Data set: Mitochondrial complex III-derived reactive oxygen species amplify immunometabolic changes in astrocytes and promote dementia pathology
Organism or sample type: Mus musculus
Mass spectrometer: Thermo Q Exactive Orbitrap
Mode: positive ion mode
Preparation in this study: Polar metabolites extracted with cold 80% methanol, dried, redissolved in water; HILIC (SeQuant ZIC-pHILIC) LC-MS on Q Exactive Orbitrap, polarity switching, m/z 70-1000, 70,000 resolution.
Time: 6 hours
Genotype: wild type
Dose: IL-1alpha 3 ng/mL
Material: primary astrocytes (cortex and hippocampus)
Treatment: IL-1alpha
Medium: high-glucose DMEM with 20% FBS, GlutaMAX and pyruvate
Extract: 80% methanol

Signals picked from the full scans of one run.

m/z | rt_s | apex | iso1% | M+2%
259.092 | 617 | 6.2e4 | - | -
156.103 | 617 | 6.1e4 | - | -
320.057 | 617 | 6.0e4 | - | -
213.142 | 617 | 5.9e4 | - | -
111.091 | 617 | 5.7e4 | - | -
172.096 | 617 | 5.6e4 | - | -
124.058 | 617 | 5.6e4 | - | -
160.108 | 617 | 5.5e4 | - | -
139.086 | 617 | 5.1e4 | - | -
202.107 | 617 | 4.8e4 | - | -
246.181 | 617 | 4.8e4 | - | -
184.107 | 617 | 4.7e4 | - | -
186.034 | 617 | 4.5e4 | - | -
109.076 | 617 | 4.5e4 | - | -
233.044 | 617 | 4.5e4 | - | -
188.091 | 617 | 4.4e4 | - | -
142.948 | 617 | 4.2e4 | - | -
76.039 | 617 | 4.2e4 | - | -
230.139 | 617 | 3.8e4 | - | -
125.025 | 617 | 3.7e4 | - | -
469.077 | 617 | 3.6e4 | - | -
149.023 | 617 | 3.1e4 | - | -
265.111 | 618 | 3.3e5 | - | -
262.997 | 618 | 2.7e5 | - | -
190.107 | 618 | 2.0e5 | - | -
86.060 | 618 | 1.8e5 | - | -
173.023 | 618 | 1.3e5 | - | -
188.004 | 618 | 1.1e5 | - | -
144.077 | 618 | 1.0e5 | - | -
365.104 | 618 | 9.8e4 | - | -
106.086 | 618 | 9.6e4 | - | -
402.093 | 618 | 9.0e4 | - | -
336.086 | 618 | 8.0e4 | - | -
228.097 | 618 | 7.0e4 | - | -
111.044 | 618 | 6.9e4 | - | -
150.058 | 618 | 6.4e4 | - | -
165.113 | 618 | 6.2e4 | - | -
144.102 | 618 | 6.0e4 | - | -
142.086 | 618 | 6.0e4 | - | -
102.091 | 618 | 6.0e4 | - | -
112.076 | 618 | 5.8e4 | - | -
124.076 | 618 | 5.3e4 | - | -
204.122 | 618 | 5.1e4 | - | -
138.091 | 618 | 5.0e4 | - | -
167.081 | 618 | 5.0e4 | - | -
133.105 | 618 | 5.0e4 | - | -
186.185 | 618 | 4.4e4 | - | -
160.096 | 618 | 4.0e4 | - | -
164.070 | 618 | 3.9e4 | - | -
216.046 | 618 | 3.8e4 | - | -
259.190 | 618 | 3.8e4 | - | -
100.039 | 618 | 3.7e4 | - | -
150.055 | 618 | 3.4e4 | - | -
264.107 | 620 | 3.7e5 | - | -
235.041 | 620 | 3.6e5 | - | -
169.985 | 620 | 3.6e5 | - | -
214.049 | 620 | 3.5e5 | - | -
283.121 | 620 | 2.8e5 | - | -
213.098 | 620 | 2.7e5 | - | -
151.053 | 620 | 2.2e5 | - | -
194.084 | 620 | 1.9e5 | - | -
111.026 | 620 | 1.6e5 | - | -
362.100 | 620 | 1.6e5 | - | -
182.048 | 620 | 1.6e5 | - | -
367.149 | 620 | 1.5e5 | - | -
330.138 | 620 | 1.5e5 | - | -
192.086 | 620 | 1.4e5 | - | -
215.069 | 620 | 1.3e5 | - | -
161.128 | 620 | 1.3e5 | - | -
298.037 | 620 | 1.2e5 | - | -
308.090 | 620 | 1.1e5 | - | -
382.024 | 620 | 1.1e5 | - | -
204.086 | 620 | 1.1e5 | - | -
221.043 | 620 | 1.1e5 | - | -
251.123 | 620 | 1.0e5 | - | -
246.096 | 620 | 9.5e4 | - | -
381.115 | 620 | 9.1e4 | - | -
158.096 | 620 | 8.3e4 | - | -
247.972 | 620 | 8.0e4 | - | -
136.075 | 620 | 7.8e4 | - | -
128.107 | 620 | 7.5e4 | - | -
111.025 | 620 | 6.7e4 | - | -
265.084 | 620 | 6.6e4 | - | -
198.965 | 620 | 5.4e4 | - | -
81.033 | 620 | 4.9e4 | - | -
228.232 | 620 | 3.6e4 | - | -
302.070 | 621 | 3.9e5 | - | -
301.074 | 621 | 7.3e4 | - | -
145.049 | 621 | 7.3e4 | - | -
120.080 | 621 | 5.9e4 | - | -
200.962 | 621 | 4.4e4 | - | -
192.123 | 622 | 3.1e5 | - | -
189.030 | 622 | 7.5e4 | - | -
197.007 | 622 | 6.5e4 | - | -
170.993 | 622 | 5.3e4 | - | -
79.006 | 623 | 2.3e5 | - | -
311.547 | 623 | 6.4e4 | - | -
611.052 | 623 | 6.2e4 | - | -
819.071 | 623 | 4.3e4 | - | -
185.165 | 623 | 3.5e4 | - | -
137.065 | 624 | 1.2e5 | - | -
138.068 | 624 | 9.9e4 | - | -
712.565 | 624 | 9.5e4 | - | -
553.556 | 624 | 7.4e4 | - | -
202.122 | 624 | 4.9e4 | - | -
445.053 | 626 | 1.1e5 | - | -
419.551 | 626 | 1.0e5 | - | -
666.054 | 626 | 5.8e4 | - | -
605.060 | 627 | 3.5e5 | 47 | -
388.034 | 627 | 3.4e5 | - | -
873.073 | 627 | 2.0e5 | - | -
418.552 | 627 | 1.9e5 | - | -
169.044 | 627 | 1.7e5 | - | -
266.020 | 627 | 1.7e5 | - | -
397.044 | 627 | 1.6e5 | - | -
781.082 | 627 | 1.6e5 | - | -
195.010 | 627 | 1.4e5 | - | -
452.044 | 627 | 1.2e5 | - | -
392.050 | 627 | 1.2e5 | - | -
789.071 | 627 | 1.2e5 | - | -
268.017 | 627 | 1.0e5 | - | -
648.050 | 627 | 1.0e5 | - | -
417.554 | 627 | 5.7e4 | - | -
79.228 | 628 | 3.6e5 | - | -
495.062 | 628 | 3.0e5 | - | -
662.060 | 628 | 2.9e5 | - | -
79.450 | 628 | 2.9e5 | - | -
147.057 | 628 | 2.8e5 | - | -
234.097 | 628 | 2.8e5 | - | -
523.048 | 628 | 2.8e5 | - | -
339.047 | 628 | 2.6e5 | - | -
603.062 | 628 | 2.3e5 | - | -
656.068 | 628 | 2.2e5 | - | -
783.078 | 628 | 2.2e5 | - | -
626.078 | 628 | 2.0e5 | - | -
773.074 | 628 | 1.8e5 | - | -
664.056 | 628 | 1.8e5 | - | -
447.050 | 628 | 1.7e5 | - | -
79.227 | 628 | 1.7e5 | - | -
108.011 | 628 | 1.6e5 | - | -
505.047 | 628 | 1.6e5 | - | -
872.075 | 628 | 1.6e5 | - | -
147.044 | 628 | 1.5e5 | - | -
337.050 | 628 | 1.5e5 | - | -
78.784 | 628 | 1.4e5 | - | -
79.672 | 628 | 1.4e5 | - | -
127.019 | 628 | 1.3e5 | - | -
714.563 | 628 | 1.3e5 | - | -
366.132 | 628 | 1.3e5 | - | -
341.044 | 628 | 1.2e5 | - | -
376.050 | 628 | 1.2e5 | - | -
870.078 | 628 | 1.2e5 | - | -
871.076 | 628 | 1.1e5 | - | -
79.449 | 628 | 1.1e5 | - | -
549.064 | 628 | 1.1e5 | - | -
449.047 | 628 | 9.8e4 | - | -
79.894 | 628 | 5.1e4 | - | -
874.072 | 629 | 3.7e5 | 43 | 58
550.062 | 629 | 3.7e5 | - | -
398.019 | 629 | 3.4e5 | 33 | -
127.021 | 629 | 2.7e5 | - | -
198.004 | 629 | 2.7e5 | - | -
609.055 | 629 | 1.9e5 | - | -
190.118 | 629 | 1.7e5 | - | -
172.073 | 629 | 1.6e5 | - | -
713.564 | 629 | 1.4e5 | - | -
80.049 | 629 | 1.3e5 | - | -
316.029 | 629 | 1.3e5 | - | -
79.005 | 629 | 1.1e5 | - | -
420.001 | 629 | 7.5e4 | - | -
552.558 | 629 | 7.1e4 | - | -
273.018 | 629 | 6.9e4 | - | -
78.783 | 629 | 6.2e4 | - | -
821.067 | 629 | 6.1e4 | - | -
420.014 | 629 | 5.5e4 | - | -
76.076 | 630 | 3.8e5 | - | -
154.980 | 630 | 2.7e5 | - | -
96.044 | 630 | 2.6e5 | - | -
112.039 | 630 | 2.4e5 | - | -
785.076 | 630 | 2.0e5 | - | -
787.073 | 630 | 1.7e5 | - | -
253.032 | 630 | 1.7e5 | - | -
224.994 | 630 | 1.6e5 | - | -
85.052 | 630 | 1.6e5 | - | -
234.040 | 630 | 1.4e5 | - | -
226.991 | 630 | 1.2e5 | - | -
312.546 | 630 | 4.8e4 | - | -
314.032 | 631 | 3.7e5 | - | -
289.040 | 631 | 2.8e5 | - | -
344.041 | 631 | 2.7e5 | - | -
110.060 | 631 | 2.3e5 | - | -
232.043 | 631 | 2.3e5 | - | -
88.063 | 631 | 2.1e5 | - | -
124.039 | 631 | 2.1e5 | - | -
74.023 | 631 | 2.1e5 | - | -
75.031 | 631 | 2.1e5 | - | -
398.032 | 631 | 1.8e5 | - | -
229.066 | 631 | 1.6e5 | - | -
85.028 | 631 | 1.5e5 | - | -
293.144 | 631 | 1.4e5 | - | -
